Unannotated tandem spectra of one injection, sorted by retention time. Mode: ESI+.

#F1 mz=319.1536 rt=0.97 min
204.0990 100 | 301.1483 60 | 175.1172 49 | 274.1390 45 | 116.0686 42 | 256.1287 33 | 158.0919 30 | 186.0842 24 | 229.1225 16 | 216.1193 15 | 257.1635 14 | 302.1326 13 | 283.1342 10 | 301.1141 10 | 144.0617 9 | 142.0567 8 | 154.0852 8 | 198.0930 8 | 275.1416 8 | 197.1136 8 | 169.0951 7 | 176.1196 7 | 195.9429 7 | 116.9642 7 | 208.1051 7 | 150.0904 7 | 243.1080 7 | 164.0860 7 | 114.1051 7 | 303.1097 7 | 180.1021 7 | 157.0733 6 | 112.0440 6 | 227.1206 6 | 147.0797 6 | 271.1611 6

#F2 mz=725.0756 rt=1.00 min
622.0286 100 | 104.0714 31 | 623.0317 17 | 540.0043 4

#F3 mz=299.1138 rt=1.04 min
179.0780 100 | 263.1016 41 | 137.0688 39 | 184.8649 31 | 262.9356 27 | 220.1210 22 | 140.0699 22 | 156.0735 21 | 206.9226 21 | 209.0761 20 | 132.9431 19 | 185.0918 19 | 186.0049 19 | 210.0918 17 | 161.0687 17 | 206.1267 17 | 137.0430 16 | 218.0888 16 | 260.9538 16 | 239.0968 16 | 281.9278 16 | 208.9823 16 | 201.0583 15 | 264.1118 15 | 290.9503 15 | 181.0849 15

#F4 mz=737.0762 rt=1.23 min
622.0288 100 | 116.0703 18 | 623.0317 14 | 540.0073 3

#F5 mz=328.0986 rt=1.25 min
180.0638 100 | 210.0761 93 | 244.0619 62 | 228.0844 56 | 164.0720 39 | 136.0755 35 | 149.0270 30 | 134.0592 29 | 152.0307 27 | 184.0952 23 | 182.0822 21 | 114.0571 21 | 182.0398 19 | 112.0394 14 | 166.0860 13 | 181.0672 13 | 178.0484 13 | 131.0163 12 | 143.0575 11 | 127.0414 11 | 226.0526 10 | 122.0587 10 | 162.0584 10 | 138.0556 10 | 150.0267 10 | 124.0340 9 | 146.0616 9 | 200.0943 9 | 274.0763 9 | 229.0875 8 | 150.0542 8 | 211.0861 7 | 116.0514 7 | 166.0536 7 | 111.0436 7 | 192.0601 7

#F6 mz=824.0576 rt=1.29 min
203.0530 100 | 644.0136 25 | 200.1382 11 | 204.0531 6 | 201.1403 6 | 645.0082 5 | 183.1134 5 | 622.0325 5 | 205.0554 3

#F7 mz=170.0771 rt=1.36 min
134.0593 100 | 152.0714 23 | 135.0615 17 | 124.0761 17 | 106.0656 5 | 153.0726 5 | 107.0692 4 | 105.9365 4 | 153.0023 4 | 122.0594 3 | 102.9760 3 | 141.1069 3 | 136.9554 3 | 136.0432 3 | 137.0479 3

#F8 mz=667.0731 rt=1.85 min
622.0278 100 | 623.0239 20 | 540.0067 11 | 558.0212 3 | 499.8221 3

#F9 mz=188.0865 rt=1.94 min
142.0859 100 | 128.0713 67 | 100.0757 67 | 158.9619 12 | 102.0868 11 | 101.0810 8 | 171.0081 6 | 170.9573 6 | 108.9723 5 | 140.1109 5 | 143.0888 5

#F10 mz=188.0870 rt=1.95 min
128.0711 100 | 142.0853 86 | 100.0753 50 | 143.0875 13 | 148.8951 6 | 122.9647 6 | 174.9480 5 | 142.1321 5 | 129.0730 5 | 101.0784 5 | 116.9288 5 | 128.0070 4

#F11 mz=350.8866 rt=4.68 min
270.9254 100 | 252.9179 40 | 190.9607 32 | 234.9088 18 | 154.9427 14 | 288.9364 11 | 154.0522 11 | 136.9274 10 | 189.1198 10 | 268.1340 9 | 267.1345 9 | 268.8795 9 | 155.0811 8 | 216.8947 8 | 320.9296 8 | 210.9045 7 | 246.9098 7 | 156.0642 7 | 128.1105 7 | 288.9633 7 | 190.1250 7 | 164.0954 6 | 230.1387 6 | 267.1038 6 | 274.1535 6 | 226.0517 6 | 269.1452 6 | 158.0749 6 | 165.1164 6 | 304.8952 6 | 309.0032 5 | 154.8474 5 | 271.9293 5 | 315.1393 5 | 250.8799 5 | 311.8471 5

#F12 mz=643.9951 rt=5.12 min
602.0136 100 | 270.9296 66 | 394.0186 57 | 472.7632 57 | 624.3007 54 | 454.7808 52 | 450.7109 49

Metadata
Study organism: Colostethus panamansis
Acquired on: maXis
Medium: R2A broth
Setting: dorsal skin
Extract: ethyl acetate
Study: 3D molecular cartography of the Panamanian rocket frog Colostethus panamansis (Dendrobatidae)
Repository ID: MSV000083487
